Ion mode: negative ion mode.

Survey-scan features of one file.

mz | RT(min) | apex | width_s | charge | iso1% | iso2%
114.935 | 10.39 | 2.1e1 | 9 | - | - | -
199.859 | 10.39 | 1.7e1 | 3 | - | - | -
118.995 | 10.39 | 1.4e1 | 7 | - | - | -
352.855 | 10.39 | 1.3e1 | 5 | - | - | -
474.250 | 10.39 | 8.1e0 | 4 | - | - | -
562.329 | 10.39 | 7.1e0 | 4 | - | - | -
198.876 | 10.40 | 7.1e0 | 3 | - | - | -
165.904 | 10.40 | 6.1e0 | 5 | - | - | -
146.938 | 10.41 | 1.7e1 | 7 | - | - | -
142.940 | 10.43 | 9.5e0 | 4 | - | - | -
118.929 | 10.44 | 1.4e1 | 7 | - | - | -
172.871 | 10.46 | 1.3e1 | 4 | - | - | -
136.901 | 10.46 | 6.1e0 | 4 | - | - | -
721.372 | 10.47 | 5.4e1 | 4 | 1 | 47 | -
199.864 | 10.48 | 1.7e1 | 5 | - | - | -
144.928 | 10.49 | 3.4e1 | 4 | - | - | -
676.366 | 10.49 | 3.0e1 | 8 | - | - | -
134.990 | 10.49 | 2.2e1 | 4 | - | - | -
101.943 | 10.49 | 1.3e1 | 4 | - | - | -
272.795 | 10.49 | 1.5e1 | 3 | - | - | -
188.869 | 10.49 | 1.0e1 | 4 | - | - | -
774.294 | 10.49 | 8.1e0 | 6 | - | - | -
183.016 | 10.50 | 1.3e1 | 5 | - | - | -
173.875 | 10.51 | 2.4e1 | 4 | - | - | -
162.986 | 10.52 | 2.1e1 | 21 | - | - | -
112.986 | 10.52 | 8.1e0 | 5 | - | - | -
127.931 | 10.53 | 9.1e0 | 5 | - | - | -
721.375 | 10.54 | 4.3e1 | 5 | - | - | -
125.876 | 10.54 | 1.0e1 | 5 | - | - | -
339.204 | 10.54 | 8.1e0 | 9 | - | - | -
675.362 | 10.55 | 6.3e1 | 5 | - | - | -
134.898 | 10.55 | 1.9e1 | 16 | - | - | -
114.935 | 10.55 | 1.7e1 | 5 | - | - | -
368.983 | 10.55 | 9.1e0 | 6 | - | - | -
154.938 | 10.55 | 8.1e0 | 7 | - | - | -
216.859 | 10.55 | 8.1e0 | 4 | - | - | -
103.923 | 10.57 | 1.8e1 | 10 | - | - | -
180.893 | 10.57 | 6.1e0 | 5 | - | - | -
112.987 | 10.60 | 7.1e0 | 4 | - | - | -
135.900 | 10.60 | 6.6e0 | 9 | - | - | -
127.877 | 10.61 | 9.1e0 | 5 | - | - | -
173.876 | 10.62 | 2.0e1 | 8 | - | - | -
114.938 | 10.62 | 1.6e1 | 5 | - | - | -
197.875 | 10.62 | 6.1e0 | 5 | - | - | -
146.939 | 10.63 | 2.6e1 | 5 | - | - | -
172.874 | 10.63 | 1.5e1 | 6 | - | - | -
134.990 | 10.64 | 1.4e1 | 13 | - | - | -
127.939 | 10.64 | 1.2e1 | 6 | - | - | -
272.797 | 10.65 | 1.3e1 | 5 | - | - | -
178.978 | 10.66 | 1.0e1 | 6 | - | - | -
113.928 | 10.66 | 9.1e0 | 5 | - | - | -
102.953 | 10.66 | 3.0e1 | 6 | - | - | -
145.930 | 10.66 | 2.0e1 | 15 | - | - | -
199.859 | 10.66 | 1.7e1 | 4 | - | - | -
178.984 | 10.66 | 1.6e1 | 7 | - | - | -
103.926 | 10.66 | 1.4e1 | 6 | - | - | -
187.852 | 10.67 | 1.1e1 | 4 | - | - | -
190.930 | 10.67 | 9.1e0 | 8 | - | - | -
103.923 | 10.71 | 1.5e1 | 13 | - | - | -
118.928 | 10.72 | 1.2e1 | 5 | - | - | -
135.896 | 10.72 | 6.1e0 | 6 | - | - | -
183.017 | 10.73 | 1.1e1 | 3 | - | - | -
125.875 | 10.74 | 1.0e1 | 6 | - | - | -
178.985 | 10.77 | 1.3e1 | 5 | - | - | -
118.992 | 10.77 | 1.1e1 | 9 | - | - | -
172.866 | 10.78 | 1.3e1 | 6 | - | - | -
118.997 | 10.80 | 9.6e0 | 3 | - | - | -
134.902 | 10.81 | 2.3e1 | 5 | - | - | -
146.940 | 10.82 | 2.5e1 | 5 | - | - | -
112.989 | 10.82 | 1.4e1 | 5 | - | - | -
101.937 | 10.83 | 1.7e1 | 14 | - | - | -
125.874 | 10.83 | 7.1e0 | 3 | - | - | -
171.942 | 10.85 | 1.1e1 | 6 | - | - | -
168.992 | 10.85 | 8.1e0 | 9 | - | - | -
206.975 | 10.87 | 2.6e1 | 12 | - | - | -
134.895 | 10.88 | 1.6e1 | 10 | - | - | -
188.865 | 10.88 | 7.1e0 | 6 | - | - | -
199.859 | 10.88 | 1.7e1 | 4 | - | - | -
200.858 | 10.89 | 1.4e1 | 6 | - | - | -
178.980 | 10.89 | 1.1e1 | 9 | - | - | -
187.860 | 10.91 | 1.8e1 | 6 | - | - | -
103.920 | 10.92 | 1.1e1 | 7 | - | - | -
134.993 | 10.93 | 1.4e1 | 8 | - | - | -
125.879 | 10.93 | 1.1e1 | 5 | - | - | -
118.997 | 10.93 | 1.1e1 | 9 | - | - | -
142.935 | 10.93 | 5.1e0 | 4 | - | - | -
118.934 | 10.93 | 1.6e1 | 7 | - | - | -
183.016 | 10.93 | 1.5e1 | 5 | - | - | -
174.873 | 10.93 | 1.3e1 | 4 | - | - | -
117.931 | 10.95 | 4.1e1 | 43 | - | - | -
135.899 | 10.95 | 9.4e0 | 2 | - | - | -
125.883 | 10.95 | 7.1e0 | 4 | - | - | -
418.975 | 10.96 | 2.4e1 | 4 | - | - | -
113.926 | 10.96 | 6.1e0 | 4 | - | - | -
173.875 | 10.97 | 2.2e1 | 14 | - | - | -
272.800 | 10.97 | 1.5e1 | 7 | - | - | -
162.988 | 10.98 | 2.2e1 | 8 | - | - | -
368.987 | 10.98 | 6.5e0 | 5 | - | - | -
137.010 | 10.99 | 2.6e1 | 5 | - | - | -
114.939 | 10.99 | 2.1e1 | 7 | - | - | -
126.938 | 10.99 | 1.0e1 | 4 | - | - | -
218.879 | 10.99 | 7.1e0 | 4 | - | - | -
154.947 | 11.00 | 7.1e0 | 3 | - | - | -
128.930 | 11.01 | 6.1e0 | 4 | - | - | -
101.944 | 11.03 | 1.5e1 | 5 | - | - | -
125.872 | 11.03 | 1.0e1 | 4 | - | - | -
127.877 | 11.04 | 7.1e0 | 7 | - | - | -
206.980 | 11.04 | 2.7e1 | 7 | - | - | -
101.938 | 11.07 | 2.0e1 | 6 | - | - | -
206.974 | 11.09 | 2.2e1 | 5 | - | - | -
200.858 | 11.10 | 1.6e1 | 6 | - | - | -
112.990 | 11.10 | 8.3e0 | 6 | - | - | -
188.855 | 11.10 | 7.1e0 | 4 | - | - | -
146.937 | 11.13 | 1.8e1 | 2 | - | - | -
187.983 | 11.13 | 1.3e1 | 6 | - | - | -
513.311 | 11.13 | 1.0e1 | 3 | - | - | -
128.934 | 11.14 | 6.1e0 | 8 | - | - | -
125.932 | 11.15 | 4.0e1 | 23 | - | - | -
173.873 | 11.15 | 1.8e1 | 9 | - | - | -
126.937 | 11.16 | 9.1e0 | 6 | - | - | -
114.936 | 11.17 | 2.0e1 | 16 | - | - | -
344.872 | 11.17 | 6.1e0 | 5 | - | - | -
117.930 | 11.19 | 4.4e1 | 23 | - | - | -
112.986 | 11.19 | 1.4e1 | 6 | - | - | -
145.931 | 11.21 | 2.0e1 | 12 | - | - | -
199.859 | 11.21 | 2.0e1 | 10 | - | - | -
135.902 | 11.22 | 1.0e1 | 9 | - | - | -
126.931 | 11.22 | 9.1e0 | 4 | - | - | -
127.932 | 11.23 | 7.8e0 | 7 | - | - | -
146.945 | 11.26 | 1.8e1 | 7 | - | - | -
112.990 | 11.26 | 9.3e0 | 7 | - | - | -
273.796 | 11.26 | 8.4e0 | 7 | - | - | -
117.933 | 11.27 | 3.4e1 | 7 | - | - | -
216.856 | 11.27 | 1.4e1 | 6 | - | - | -
272.801 | 11.27 | 1.4e1 | 4 | - | - | -
125.880 | 11.27 | 9.5e0 | 4 | - | - | -
174.874 | 11.28 | 1.7e1 | 7 | - | - | -
147.892 | 11.28 | 6.8e0 | 6 | - | - | -
262.864 | 11.29 | 1.3e1 | 4 | - | - | -
136.894 | 11.29 | 7.1e0 | 3 | - | - | -
137.012 | 11.32 | 4.2e1 | 40 | - | - | -
272.792 | 11.32 | 1.8e1 | 5 | - | - | -
178.981 | 11.32 | 1.3e1 | 17 | - | - | -
118.993 | 11.32 | 9.9e0 | 4 | - | - | -
175.878 | 11.32 | 7.1e0 | 3 | - | - | -
147.897 | 11.32 | 8.1e0 | 3 | - | - | -
287.792 | 11.32 | 7.1e0 | 3 | - | - | -
188.859 | 11.33 | 6.1e0 | 3 | - | - | -
297.158 | 11.36 | 2.4e1 | 3 | - | - | -
183.018 | 11.37 | 1.2e1 | 5 | - | - | -
176.861 | 11.39 | 7.1e0 | 7 | - | - | -
476.274 | 11.40 | 8.1e0 | 4 | - | - | -
114.939 | 11.41 | 2.0e1 | 5 | - | - | -
145.933 | 11.42 | 2.2e1 | 7 | - | - | -
117.931 | 11.43 | 3.3e1 | 6 | - | - | -
112.988 | 11.43 | 1.2e1 | 7 | - | - | -
128.932 | 11.44 | 6.1e0 | 2 | - | - | -
265.153 | 11.45 | 6.0e1 | 17 | - | - | -
162.984 | 11.45 | 1.7e1 | 26 | - | - | -
112.991 | 11.46 | 1.2e1 | 7 | - | - | -
113.930 | 11.47 | 6.1e0 | 3 | - | - | -
559.334 | 11.48 | 1.7e1 | 5 | - | - | -
127.935 | 11.48 | 1.3e1 | 6 | - | - | -
197.855 | 11.48 | 7.1e0 | 5 | - | - | -
145.929 | 11.50 | 1.8e1 | 7 | - | - | -
114.935 | 11.51 | 2.0e1 | 4 | - | - | -
272.799 | 11.53 | 1.4e1 | 11 | - | - | -
216.855 | 11.53 | 1.0e1 | 5 | - | - | -
103.925 | 11.53 | 1.4e1 | 4 | - | - | -
129.937 | 11.54 | 8.1e0 | 4 | - | - | -
737.429 | 11.59 | 6.3e0 | 5 | - | - | -
137.009 | 11.59 | 2.8e1 | 4 | - | - | -
128.936 | 11.59 | 9.1e0 | 6 | - | - | -
161.921 | 11.59 | 7.1e0 | 5 | - | - | -
188.864 | 11.59 | 6.1e0 | 5 | - | - | -
101.938 | 11.60 | 1.8e1 | 21 | - | - | -
125.877 | 11.60 | 1.6e1 | 5 | - | - | -
113.931 | 11.60 | 9.1e0 | 6 | - | - | -
118.936 | 11.61 | 1.7e1 | 8 | - | - | -
125.932 | 11.62 | 3.8e1 | 22 | - | - | -
206.979 | 11.62 | 2.2e1 | 5 | - | - | -
137.014 | 11.63 | 3.1e1 | 2 | - | - | -
112.993 | 11.63 | 9.1e0 | 5 | - | - | -
200.863 | 11.64 | 1.6e1 | 8 | - | - | -
162.991 | 11.64 | 1.5e1 | 5 | - | - | -
146.945 | 11.64 | 1.4e1 | 4 | - | - | -
143.995 | 11.65 | 5.1e0 | 6 | - | - | -
117.931 | 11.66 | 4.7e1 | 49 | - | - | -
653.359 | 11.66 | 9.1e0 | 3 | - | - | -
162.986 | 11.67 | 1.8e1 | 11 | - | - | -
118.934 | 11.67 | 1.4e1 | 5 | - | - | -
127.878 | 11.67 | 8.4e0 | 5 | - | - | -
136.900 | 11.68 | 8.1e0 | 5 | - | - | -
112.985 | 11.69 | 1.1e1 | 4 | - | - | -
405.275 | 11.70 | 7.0e0 | 4 | - | - | -
134.899 | 11.70 | 2.0e1 | 3 | - | - | -
173.872 | 11.70 | 1.5e1 | 9 | - | - | -
297.158 | 11.71 | 3.1e1 | 13 | - | - | -
154.944 | 11.71 | 7.1e0 | 5 | - | - | -
112.988 | 11.72 | 1.3e1 | 2 | - | - | -
